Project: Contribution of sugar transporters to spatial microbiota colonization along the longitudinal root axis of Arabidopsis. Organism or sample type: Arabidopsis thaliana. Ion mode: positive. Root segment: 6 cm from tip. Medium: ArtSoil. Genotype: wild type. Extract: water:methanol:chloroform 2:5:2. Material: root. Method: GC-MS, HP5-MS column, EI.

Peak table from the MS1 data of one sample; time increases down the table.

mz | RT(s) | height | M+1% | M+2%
186.083 | 806 | 2.4e3 | - | -
70.026 | 806 | 2.3e3 | - | -
85.049 | 806 | 3.5e3 | - | -
141.071 | 807 | 4.3e3 | - | -
160.077 | 807 | 2.7e3 | - | -
127.029 | 807 | 5.6e3 | - | -
111.037 | 807 | 5.1e3 | - | -
239.069 | 807 | 4.0e3 | - | -
345.151 | 807 | 1.8e4 | - | -
317.154 | 807 | 1.5e4 | - | -
163.069 | 807 | 1.5e4 | - | -
221.093 | 807 | 1.5e4 | 20 | 14
318.159 | 807 | 1.5e4 | - | -
113.046 | 807 | 1.5e4 | - | -
117.041 | 807 | 1.3e4 | - | -
331.159 | 807 | 1.2e4 | - | -
103.060 | 807 | 1.2e4 | - | -
150.057 | 807 | 1.1e4 | - | -
255.097 | 807 | 1.1e4 | 27 | -
189.088 | 807 | 1.0e4 | - | -
319.151 | 807 | 9.7e3 | - | -
435.203 | 807 | 9.4e3 | 42 | -
215.099 | 807 | 9.2e3 | - | -
151.044 | 807 | 8.6e3 | - | -
360.173 | 807 | 8.6e3 | - | -
89.045 | 807 | 8.3e3 | - | -
271.128 | 807 | 8.2e3 | - | -
81.037 | 807 | 7.0e3 | - | -
101.045 | 807 | 7.0e3 | - | -
346.151 | 807 | 7.0e3 | - | -
99.031 | 807 | 7.0e3 | - | -
207.042 | 807 | 6.9e3 | - | -
177.081 | 807 | 6.6e3 | - | -
332.167 | 807 | 5.6e3 | - | -
175.069 | 807 | 4.5e3 | - | -
270.120 | 807 | 4.4e3 | - | -
103.019 | 807 | 4.3e3 | - | -
119.036 | 807 | 4.2e3 | - | -
119.003 | 807 | 4.1e3 | - | -
454.224 | 807 | 4.0e3 | - | -
242.123 | 807 | 3.9e3 | - | -
361.174 | 807 | 3.7e3 | - | -
320.152 | 807 | 3.6e3 | - | -
190.088 | 807 | 3.2e3 | - | -
164.069 | 807 | 3.0e3 | - | -
359.142 | 807 | 2.9e3 | - | -
67.056 | 807 | 2.7e3 | - | -
333.162 | 807 | 2.6e3 | - | -
379.179 | 807 | 2.5e3 | - | -
125.047 | 807 | 2.5e3 | - | -
109.037 | 807 | 2.4e3 | - | -
95.049 | 807 | 2.4e3 | - | -
291.138 | 807 | 8.1e3 | - | -
244.121 | 807 | 5.9e3 | - | -
183.057 | 807 | 4.7e3 | - | -
91.059 | 807 | 3.5e3 | - | -
253.026 | 807 | 4.1e3 | - | -
309.145 | 807 | 2.9e3 | - | -
105.037 | 808 | 5.6e3 | - | -
122.040 | 809 | 2.5e3 | - | -
217.104 | 809 | 1.4e4 | - | -
292.144 | 810 | 1.5e4 | 28 | 16
333.148 | 810 | 2.7e3 | 37 | 24
189.085 | 810 | 3.9e3 | - | -
205.112 | 810 | 2.3e3 | - | -
349.145 | 810 | 4.6e3 | 31 | 17
245.114 | 810 | 4.0e3 | - | -
218.110 | 813 | 3.8e3 | - | -
207.041 | 813 | 2.9e3 | - | -
221.073 | 813 | 1.7e4 | - | -
103.021 | 813 | 1.5e4 | - | -
217.101 | 813 | 1.4e4 | - | -
201.137 | 813 | 6.5e3 | - | -
117.040 | 813 | 6.1e3 | - | -
310.116 | 813 | 5.6e3 | - | -
104.029 | 813 | 5.4e3 | - | -
140.034 | 813 | 4.5e3 | - | -
193.075 | 813 | 4.4e3 | - | -
135.036 | 813 | 4.0e3 | - | -
133.038 | 813 | 3.8e3 | - | -
152.087 | 813 | 3.7e3 | - | -
91.057 | 813 | 2.9e3 | - | -
207.106 | 813 | 2.5e3 | - | -
317.171 | 814 | 1.4e4 | 26 | 13
129.042 | 814 | 7.0e3 | - | -
204.106 | 814 | 5.6e3 | - | -
117.072 | 814 | 3.6e3 | - | -
129.072 | 814 | 3.6e3 | - | -
83.086 | 814 | 3.3e3 | - | -
67.056 | 814 | 2.9e3 | - | -
126.028 | 814 | 2.8e3 | - | -
130.068 | 814 | 2.7e3 | - | -
279.080 | 814 | 2.6e3 | - | -
157.077 | 814 | 2.4e3 | - | -
247.126 | 814 | 3.7e3 | - | -
299.083 | 814 | 1.2e4 | 24 | 14
172.102 | 814 | 3.3e3 | - | -
147.179 | 815 | 4.1e3 | - | -
172.104 | 815 | 2.7e3 | - | -
174.118 | 815 | 2.5e3 | - | -
